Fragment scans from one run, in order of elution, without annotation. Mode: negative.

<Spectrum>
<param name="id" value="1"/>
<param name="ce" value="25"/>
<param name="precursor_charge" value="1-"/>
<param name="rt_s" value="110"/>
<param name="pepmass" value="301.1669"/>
<masses>77.0956 102.9854 119.1042 136.9315 140.1834 146.9605 164.9269 174.9558 175.1629 186.9383 217.0729 232.9176 254.9261 255.2349 285.1352 301.1671</masses>
<heights>1 1 1 2 1 1 24 3 1 2 6 1 1 2 4 100</heights>
</Spectrum>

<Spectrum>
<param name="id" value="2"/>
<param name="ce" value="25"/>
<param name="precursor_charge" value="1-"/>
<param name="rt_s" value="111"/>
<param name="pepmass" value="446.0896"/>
<masses>110.0816 144.1180 174.9561 242.9440 301.9062 357.1028 373.0993 401.0919 446.0912</masses>
<heights>6 6 22 9 13 26 8 100 27</heights>
</Spectrum>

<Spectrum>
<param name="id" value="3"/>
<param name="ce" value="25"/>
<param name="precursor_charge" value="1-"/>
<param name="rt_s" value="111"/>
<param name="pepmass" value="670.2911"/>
<masses>75.9428 112.8428 146.9609 174.9557 214.0850 301.9429 397.2493 597.7736</masses>
<heights>5 6 21 100 18 7 6 6</heights>
</Spectrum>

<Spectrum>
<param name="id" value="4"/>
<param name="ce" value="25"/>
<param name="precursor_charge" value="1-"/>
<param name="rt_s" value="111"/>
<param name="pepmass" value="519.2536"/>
<masses>174.9558 206.8417 304.9087 419.3898</masses>
<heights>89 71 75 100</heights>
</Spectrum>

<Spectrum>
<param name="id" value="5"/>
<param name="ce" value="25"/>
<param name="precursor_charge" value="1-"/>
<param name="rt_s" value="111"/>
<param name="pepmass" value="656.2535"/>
<masses>87.2978 94.6216 113.2773 225.1393 596.2813 656.2522</masses>
<heights>4 4 4 4 6 100</heights>
</Spectrum>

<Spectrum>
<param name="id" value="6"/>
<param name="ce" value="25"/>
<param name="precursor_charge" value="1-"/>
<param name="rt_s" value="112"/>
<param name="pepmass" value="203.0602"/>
<masses>114.9379 118.9656 156.9985 158.9975 161.0128 203.0606</masses>
<heights>8 9 7 5 100 26</heights>
</Spectrum>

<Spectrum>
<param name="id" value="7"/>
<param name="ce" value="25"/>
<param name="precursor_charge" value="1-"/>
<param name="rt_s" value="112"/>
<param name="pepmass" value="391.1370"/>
<masses>89.0236 174.9559 254.9248 255.2337 347.1484 391.1376</masses>
<heights>2 9 4 7 3 100</heights>
</Spectrum>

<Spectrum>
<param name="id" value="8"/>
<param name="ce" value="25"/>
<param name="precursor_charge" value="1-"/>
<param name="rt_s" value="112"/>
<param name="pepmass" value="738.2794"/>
<masses>146.9613 174.9557 242.9442 301.9026 518.0116 557.9575 591.4899</masses>
<heights>7 100 11 9 6 5 6</heights>
</Spectrum>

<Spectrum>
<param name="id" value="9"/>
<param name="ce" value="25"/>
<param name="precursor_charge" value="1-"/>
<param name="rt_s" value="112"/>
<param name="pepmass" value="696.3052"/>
<masses>146.9612 174.9559 259.8336 324.9274 565.8965</masses>
<heights>16 100 7 7 7</heights>
</Spectrum>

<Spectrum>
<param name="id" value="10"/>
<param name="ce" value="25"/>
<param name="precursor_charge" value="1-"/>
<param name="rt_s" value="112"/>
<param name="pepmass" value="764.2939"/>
<masses>124.8803 146.9613 174.9560 212.8549 242.9441 618.3055 687.3481 705.5818</masses>
<heights>6 8 100 6 7 7 7 6</heights>
</Spectrum>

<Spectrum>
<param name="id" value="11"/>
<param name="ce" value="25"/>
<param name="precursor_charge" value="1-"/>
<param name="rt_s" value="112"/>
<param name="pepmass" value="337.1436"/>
<masses>112.9392 132.9789 147.1591 156.9293 200.9671 206.9732 207.1973</masses>
<heights>36 100 29 42 99 65 30</heights>
</Spectrum>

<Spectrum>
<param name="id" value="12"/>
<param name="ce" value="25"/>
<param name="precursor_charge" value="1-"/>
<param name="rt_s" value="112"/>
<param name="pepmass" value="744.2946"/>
<masses>76.0159 112.9849 167.8967 180.9718 248.9008 488.1037 638.1661</masses>
<heights>5 100 5 11 6 5 5</heights>
</Spectrum>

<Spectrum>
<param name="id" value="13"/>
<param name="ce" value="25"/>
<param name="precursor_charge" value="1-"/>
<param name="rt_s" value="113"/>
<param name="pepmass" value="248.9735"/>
<masses>112.9849 180.9119 180.9236 248.9739</masses>
<heights>80 12 7 100</heights>
</Spectrum>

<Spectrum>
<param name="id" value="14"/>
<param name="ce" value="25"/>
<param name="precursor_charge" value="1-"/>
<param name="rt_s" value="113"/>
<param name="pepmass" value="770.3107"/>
<masses>112.9849 145.8734 180.9727 213.8992 325.0651 420.2145 635.7341</masses>
<heights>100 9 10 28 8 11 9</heights>
</Spectrum>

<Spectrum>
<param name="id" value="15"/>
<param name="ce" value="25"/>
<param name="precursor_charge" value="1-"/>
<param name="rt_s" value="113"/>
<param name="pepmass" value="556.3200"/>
<masses>77.1104 112.8864 188.9184 216.9443 247.2863 281.2490 284.9326 331.2646 506.3296</masses>
<heights>10 10 10 11 9 100 13 58 38</heights>
</Spectrum>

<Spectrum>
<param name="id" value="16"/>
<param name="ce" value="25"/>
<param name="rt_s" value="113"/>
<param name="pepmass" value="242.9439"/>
<masses>146.9608 174.9559</masses>
<heights>27 100</heights>
</Spectrum>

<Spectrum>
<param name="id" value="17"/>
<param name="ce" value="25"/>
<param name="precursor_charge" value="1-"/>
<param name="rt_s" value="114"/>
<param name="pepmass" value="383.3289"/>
<masses>75.1007 145.0973 178.9483 349.2505 383.3292</masses>
<heights>1 4 2 1 100</heights>
</Spectrum>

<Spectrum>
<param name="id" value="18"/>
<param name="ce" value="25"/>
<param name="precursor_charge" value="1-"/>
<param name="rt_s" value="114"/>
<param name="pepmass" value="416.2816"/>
<masses>108.0374 214.7684 280.9206 301.9090 392.9618</masses>
<heights>43 100 61 48 43</heights>
</Spectrum>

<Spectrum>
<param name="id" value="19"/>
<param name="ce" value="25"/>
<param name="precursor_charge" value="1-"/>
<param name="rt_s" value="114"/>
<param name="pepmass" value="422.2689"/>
<masses>140.0108 170.0489 196.0373 218.9811 227.1339 301.9474 422.2687</masses>
<heights>5 5 26 6 5 9 100</heights>
</Spectrum>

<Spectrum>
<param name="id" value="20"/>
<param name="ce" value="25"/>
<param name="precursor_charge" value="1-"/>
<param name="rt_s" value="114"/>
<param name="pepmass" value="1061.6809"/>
<masses>140.0075 183.0143 281.2491 400.9234 480.3117 506.3274 636.9501</masses>
<heights>31 32 100 33 90 56 45</heights>
</Spectrum>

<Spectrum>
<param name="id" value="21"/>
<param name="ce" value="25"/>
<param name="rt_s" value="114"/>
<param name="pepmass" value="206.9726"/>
<masses>118.9924 162.9825 206.9730</masses>
<heights>13 100 49</heights>
</Spectrum>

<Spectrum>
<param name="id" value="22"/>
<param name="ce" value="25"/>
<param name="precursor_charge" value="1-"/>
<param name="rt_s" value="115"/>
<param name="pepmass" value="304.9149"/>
<masses>146.9607 174.9558 304.9153</masses>
<heights>15 100 4</heights>
</Spectrum>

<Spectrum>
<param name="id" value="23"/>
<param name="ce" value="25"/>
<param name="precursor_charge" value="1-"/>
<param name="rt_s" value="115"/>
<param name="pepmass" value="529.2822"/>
<masses>112.9594 169.1271 196.2487 300.2040 332.2707 495.2695</masses>
<heights>31 29 30 30 100 32</heights>
</Spectrum>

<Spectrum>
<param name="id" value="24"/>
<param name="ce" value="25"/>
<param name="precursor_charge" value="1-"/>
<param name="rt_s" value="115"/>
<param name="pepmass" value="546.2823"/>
<masses>214.0484 281.2496 342.8934 478.2949 546.2806</masses>
<heights>3 100 3 30 3</heights>
</Spectrum>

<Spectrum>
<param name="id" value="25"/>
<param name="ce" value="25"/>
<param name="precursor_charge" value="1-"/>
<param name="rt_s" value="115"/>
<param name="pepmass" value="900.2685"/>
<masses>85.8872 130.9982 174.9558 215.1923 215.2131 218.0589 242.9446 310.9333</masses>
<heights>13 12 100 23 13 12 48 13</heights>
</Spectrum>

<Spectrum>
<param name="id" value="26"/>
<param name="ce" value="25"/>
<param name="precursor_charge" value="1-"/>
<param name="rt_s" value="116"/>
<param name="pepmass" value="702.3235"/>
<masses>112.9849 180.9730</masses>
<heights>100 8</heights>
</Spectrum>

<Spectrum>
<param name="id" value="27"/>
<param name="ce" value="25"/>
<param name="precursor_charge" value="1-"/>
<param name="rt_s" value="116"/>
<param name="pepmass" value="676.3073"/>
<masses>112.9849 162.0896 174.9563 180.9731 286.9645 298.0023 325.9992 377.0012 562.2480</masses>
<heights>100 5 6 7 5 8 6 5 22</heights>
</Spectrum>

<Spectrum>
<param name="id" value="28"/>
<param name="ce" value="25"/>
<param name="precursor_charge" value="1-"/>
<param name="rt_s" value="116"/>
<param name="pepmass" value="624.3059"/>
<masses>102.9560 116.9864 215.0228 215.0426 258.7566 301.9459</masses>
<heights>100 17 29 22 17 26</heights>
</Spectrum>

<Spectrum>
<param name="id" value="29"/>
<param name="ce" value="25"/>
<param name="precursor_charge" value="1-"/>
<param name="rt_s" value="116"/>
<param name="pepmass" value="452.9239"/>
<masses>112.9850 174.7901 174.9566 180.9731 192.1436 196.0391 215.0174 215.0401 248.9027 248.9620 255.2335 256.2371 316.8936</masses>
<heights>27 4 6 8 4 12 8 6 6 6 32 100 6</heights>
</Spectrum>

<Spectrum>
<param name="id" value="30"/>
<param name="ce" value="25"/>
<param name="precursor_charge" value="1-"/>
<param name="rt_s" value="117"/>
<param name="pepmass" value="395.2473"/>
<masses>128.9353 146.9379 174.9557 190.9282 191.9466 242.9447 254.2498 272.9024 301.9474 395.2482</masses>
<heights>4 14 35 20 9 5 4 4 10 100</heights>
</Spectrum>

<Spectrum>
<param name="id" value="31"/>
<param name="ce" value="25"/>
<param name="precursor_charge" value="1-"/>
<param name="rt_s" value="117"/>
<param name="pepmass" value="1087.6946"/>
<masses>94.4424 214.5986 214.6201 281.2495 506.3277</masses>
<heights>13 18 32 70 100</heights>
</Spectrum>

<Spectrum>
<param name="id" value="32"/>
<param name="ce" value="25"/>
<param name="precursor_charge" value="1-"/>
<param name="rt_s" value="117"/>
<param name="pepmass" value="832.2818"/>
<masses>125.8881 146.1278 146.9605 174.9560 212.2327 214.0359 242.9428 301.1722 568.6954</masses>
<heights>4 4 5 100 5 9 32 4 5</heights>
</Spectrum>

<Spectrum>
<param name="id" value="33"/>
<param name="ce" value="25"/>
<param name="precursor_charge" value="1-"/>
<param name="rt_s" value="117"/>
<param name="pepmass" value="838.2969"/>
<masses>112.9849 180.9729 248.9626 310.3702 426.1306 434.2598 697.0019</masses>
<heights>100 31 27 10 11 10 10</heights>
</Spectrum>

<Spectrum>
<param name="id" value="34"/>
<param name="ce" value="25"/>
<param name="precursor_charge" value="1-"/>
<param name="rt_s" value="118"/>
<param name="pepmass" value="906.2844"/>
<masses>112.9850 180.9735 248.9613 249.9756 281.7489 671.7236 858.2368</masses>
<heights>100 20 34 13 15 18 16</heights>
</Spectrum>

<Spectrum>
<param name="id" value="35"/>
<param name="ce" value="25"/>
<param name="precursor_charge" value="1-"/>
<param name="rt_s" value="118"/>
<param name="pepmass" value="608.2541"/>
<masses>87.9017 112.9848 225.9571 298.0006 401.1807 513.2786 562.2512</masses>
<heights>7 100 8 19 8 11 45</heights>
</Spectrum>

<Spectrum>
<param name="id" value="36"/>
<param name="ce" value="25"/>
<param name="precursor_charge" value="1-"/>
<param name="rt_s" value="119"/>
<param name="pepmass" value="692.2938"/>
<masses>102.9560 112.9856 170.9448 216.8588 241.1886 250.8202 616.7545</masses>
<heights>100 23 15 21 13 11 13</heights>
</Spectrum>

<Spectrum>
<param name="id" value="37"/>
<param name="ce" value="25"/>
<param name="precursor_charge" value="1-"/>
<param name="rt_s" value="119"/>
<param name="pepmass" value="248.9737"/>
<masses>112.9849 180.9119 180.9232 180.9736 248.9739</masses>
<heights>59 9 4 2 100</heights>
</Spectrum>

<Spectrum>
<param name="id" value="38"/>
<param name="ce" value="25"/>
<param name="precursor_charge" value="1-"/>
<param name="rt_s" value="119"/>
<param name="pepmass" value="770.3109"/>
<masses>94.0178 112.9849 152.9913 180.9732 248.9615 373.8561</masses>
<heights>4 100 3 15 7 5</heights>
</Spectrum>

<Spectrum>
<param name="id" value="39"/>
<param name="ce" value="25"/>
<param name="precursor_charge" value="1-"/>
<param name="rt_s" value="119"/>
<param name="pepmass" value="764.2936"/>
<masses>76.0598 76.9367 146.9612 174.9558 242.9453 318.0786 351.2273 414.8850</masses>
<heights>3 3 6 100 8 3 3 3</heights>
</Spectrum>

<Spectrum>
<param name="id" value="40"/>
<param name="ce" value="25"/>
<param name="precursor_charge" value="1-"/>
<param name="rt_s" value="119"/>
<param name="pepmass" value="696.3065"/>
<masses>146.9606 174.9558 301.9044 318.9499 339.0582 359.9694 516.5111</masses>
<heights>27 100 8 3 3 4 3</heights>
</Spectrum>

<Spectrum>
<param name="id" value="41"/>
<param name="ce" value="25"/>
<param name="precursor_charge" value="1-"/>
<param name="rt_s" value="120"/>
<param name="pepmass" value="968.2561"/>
<masses>75.0992 152.8449 174.9565 214.8080 242.9438 310.9330</masses>
<heights>15 16 100 35 76 25</heights>
</Spectrum>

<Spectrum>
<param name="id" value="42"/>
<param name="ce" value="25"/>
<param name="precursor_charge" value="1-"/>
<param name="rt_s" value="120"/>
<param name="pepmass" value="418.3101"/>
<masses>78.9581 157.0020 174.9561 185.8397 208.0927 217.1975 282.2546 418.3099</masses>
<heights>11 5 11 5 5 5 7 100</heights>
</Spectrum>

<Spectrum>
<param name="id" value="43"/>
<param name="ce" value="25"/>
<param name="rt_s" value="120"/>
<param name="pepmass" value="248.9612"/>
<masses>112.9849 180.9117 180.9233 180.9725</masses>
<heights>100 15 10 3</heights>
</Spectrum>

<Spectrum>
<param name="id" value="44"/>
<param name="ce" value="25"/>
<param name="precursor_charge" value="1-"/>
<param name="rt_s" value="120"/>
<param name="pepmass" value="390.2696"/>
<masses>136.8319 152.0189 174.9554 191.9456 211.8326 214.1794 390.2697</masses>
<heights>1 1 2 1 1 3 100</heights>
</Spectrum>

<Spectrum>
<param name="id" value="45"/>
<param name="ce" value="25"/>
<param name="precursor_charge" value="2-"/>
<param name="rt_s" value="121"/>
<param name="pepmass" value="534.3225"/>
<masses>129.9020 167.4489 217.3448 258.7820 281.2499 397.2610 398.8411 534.3249 631.0737 846.5517</masses>
<heights>9 7 9 9 100 11 9 14 9 9</heights>
</Spectrum>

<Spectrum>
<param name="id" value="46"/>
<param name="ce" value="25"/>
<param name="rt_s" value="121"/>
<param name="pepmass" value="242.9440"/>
<masses>146.9608 174.9559</masses>
<heights>28 100</heights>
</Spectrum>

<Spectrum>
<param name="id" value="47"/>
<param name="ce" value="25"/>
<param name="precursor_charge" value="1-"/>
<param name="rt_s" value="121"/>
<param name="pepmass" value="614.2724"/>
<masses>112.9846 176.1954 196.0375 213.9047 214.0477 281.2494 410.8774 478.2950 501.0288 546.2787</masses>
<heights>15 8 19 27 8 89 9 100 9 28</heights>
</Spectrum>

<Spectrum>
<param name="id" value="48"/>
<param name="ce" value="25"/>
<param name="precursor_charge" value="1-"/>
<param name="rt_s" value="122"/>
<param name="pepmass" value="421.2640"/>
<masses>100.9916 137.9270 148.9563 173.9745 215.0071 216.9447 265.8374 280.9383 284.9333 421.2645</masses>
<heights>5 5 14 5 10 28 5 5 17 100</heights>
</Spectrum>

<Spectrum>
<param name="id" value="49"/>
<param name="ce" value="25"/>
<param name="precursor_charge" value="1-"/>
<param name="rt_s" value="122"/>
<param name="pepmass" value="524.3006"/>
<masses>78.9582 152.9953 174.9564 214.0695 224.0709 301.9014 437.2687 464.3163</masses>
<heights>6 23 8 8 8 3 12 100</heights>
</Spectrum>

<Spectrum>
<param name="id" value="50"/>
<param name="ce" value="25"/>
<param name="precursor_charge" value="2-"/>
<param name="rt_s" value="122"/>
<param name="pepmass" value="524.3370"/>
<masses>152.9954 174.9562 224.0700 304.9167 437.2676 464.3164</masses>
<heights>15 4 5 4 16 100</heights>
</Spectrum>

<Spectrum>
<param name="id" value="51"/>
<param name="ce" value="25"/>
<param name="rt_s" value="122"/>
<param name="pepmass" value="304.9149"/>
<masses>146.9607 174.9559</masses>
<heights>17 100</heights>
</Spectrum>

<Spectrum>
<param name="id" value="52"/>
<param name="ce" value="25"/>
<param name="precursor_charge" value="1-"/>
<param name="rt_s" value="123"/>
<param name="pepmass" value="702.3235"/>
<masses>112.9849 180.9728 200.2070 304.9163 382.1689 574.8017</masses>
<heights>100 9 3 5 3 3</heights>
</Spectrum>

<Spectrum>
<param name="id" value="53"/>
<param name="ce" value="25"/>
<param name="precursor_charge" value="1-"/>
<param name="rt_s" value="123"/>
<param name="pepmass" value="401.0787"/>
<masses>75.0518 112.9850 174.9574 180.9727 213.9233 248.9050 250.8272 313.0999 331.1099 332.9634 357.0897</masses>
<heights>11 43 14 22 23 13 14 37 100 15 54</heights>
</Spectrum>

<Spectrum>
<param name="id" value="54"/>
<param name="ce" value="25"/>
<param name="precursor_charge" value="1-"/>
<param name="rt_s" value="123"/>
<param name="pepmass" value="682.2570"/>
<masses>112.9850 196.0385 281.2489 286.6877 287.7786 478.2945 546.2829 603.5004 622.2941</masses>
<heights>37 12 71 10 10 100 27 13 18</heights>
</Spectrum>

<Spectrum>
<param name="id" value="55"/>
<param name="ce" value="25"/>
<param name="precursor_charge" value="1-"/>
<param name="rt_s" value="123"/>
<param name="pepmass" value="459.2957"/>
<masses>103.8664 174.9562 191.0738 391.2717 459.2957</masses>
<heights>4 10 4 6 100</heights>
</Spectrum>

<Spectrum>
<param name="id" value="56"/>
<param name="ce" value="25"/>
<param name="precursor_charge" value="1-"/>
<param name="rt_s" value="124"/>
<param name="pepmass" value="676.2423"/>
<masses>77.9081 112.9852 148.9169 174.9562 232.2901 236.9484 247.8889 298.0020 301.9436 325.9986 411.2051 562.2468 630.2344</masses>
<heights>9 21 8 20 10 17 9 12 13 38 18 100 14</heights>
</Spectrum>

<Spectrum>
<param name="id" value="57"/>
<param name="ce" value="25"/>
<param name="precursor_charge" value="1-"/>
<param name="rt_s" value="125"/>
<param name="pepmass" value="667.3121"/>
<masses>124.9476 152.9955 219.0967 315.0483 348.7160 599.3240</masses>
<heights>11 18 11 11 11 100</heights>
</Spectrum>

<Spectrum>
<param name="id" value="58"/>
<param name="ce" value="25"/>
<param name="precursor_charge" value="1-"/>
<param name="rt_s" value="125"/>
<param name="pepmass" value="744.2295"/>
<masses>112.9849 174.9561 213.8185 281.2517 304.9354 562.2493 630.2372</masses>
<heights>54 44 85 30 50 100 34</heights>
</Spectrum>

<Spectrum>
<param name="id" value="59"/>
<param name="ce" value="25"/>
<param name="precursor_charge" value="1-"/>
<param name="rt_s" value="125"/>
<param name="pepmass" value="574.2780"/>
<masses>140.0110 213.9943 241.1866 242.0434 281.2498 314.3136 448.3897 495.9081 504.0435 506.2921</masses>
<heights>10 21 8 9 100 7 8 7 7 30</heights>
</Spectrum>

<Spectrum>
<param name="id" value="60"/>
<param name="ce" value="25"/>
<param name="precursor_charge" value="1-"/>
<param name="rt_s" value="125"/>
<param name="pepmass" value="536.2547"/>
<masses>161.9116 196.0378 229.7487 259.8418 277.8774 281.2491 478.2961 536.2482</masses>
<heights>11 22 8 8 9 100 63 17</heights>
</Spectrum>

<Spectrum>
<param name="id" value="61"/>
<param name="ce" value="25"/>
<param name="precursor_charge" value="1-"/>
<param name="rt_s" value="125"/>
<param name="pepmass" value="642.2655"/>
<masses>130.8795 137.8309 281.2501 357.2799 506.2924 582.3616</masses>
<heights>46 44 100 95 94 72</heights>
</Spectrum>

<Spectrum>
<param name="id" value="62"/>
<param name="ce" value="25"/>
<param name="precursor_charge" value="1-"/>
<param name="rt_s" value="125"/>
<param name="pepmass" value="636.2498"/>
<masses>77.9056 189.9746 196.0379 217.9005 232.8799 281.2498 298.0032 326.0000 562.2512 636.2494</masses>
<heights>36 35 100 40 37 84 46 47 83 85</heights>
</Spectrum>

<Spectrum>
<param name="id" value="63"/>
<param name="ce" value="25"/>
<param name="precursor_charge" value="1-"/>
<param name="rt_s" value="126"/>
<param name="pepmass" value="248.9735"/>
<masses>112.9849 180.9121 180.9236 180.9731 248.9739</masses>
<heights>79 13 6 2 100</heights>
</Spectrum>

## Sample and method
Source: Homo sapiens
Instrument: ABI Sciex 6600 TripleTOF
Study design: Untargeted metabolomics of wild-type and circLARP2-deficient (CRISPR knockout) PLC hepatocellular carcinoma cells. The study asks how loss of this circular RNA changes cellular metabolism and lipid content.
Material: Cultured cells
Genotype: circLARP2 knockout
Strain: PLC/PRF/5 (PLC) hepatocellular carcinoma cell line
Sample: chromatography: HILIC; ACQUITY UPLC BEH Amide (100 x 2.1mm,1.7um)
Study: A Mammalian Conserved Circular RNA CircLARP2 Regulates Hepatocellular Carcinoma Metastasis and Lipid Metabolism (Part 1)
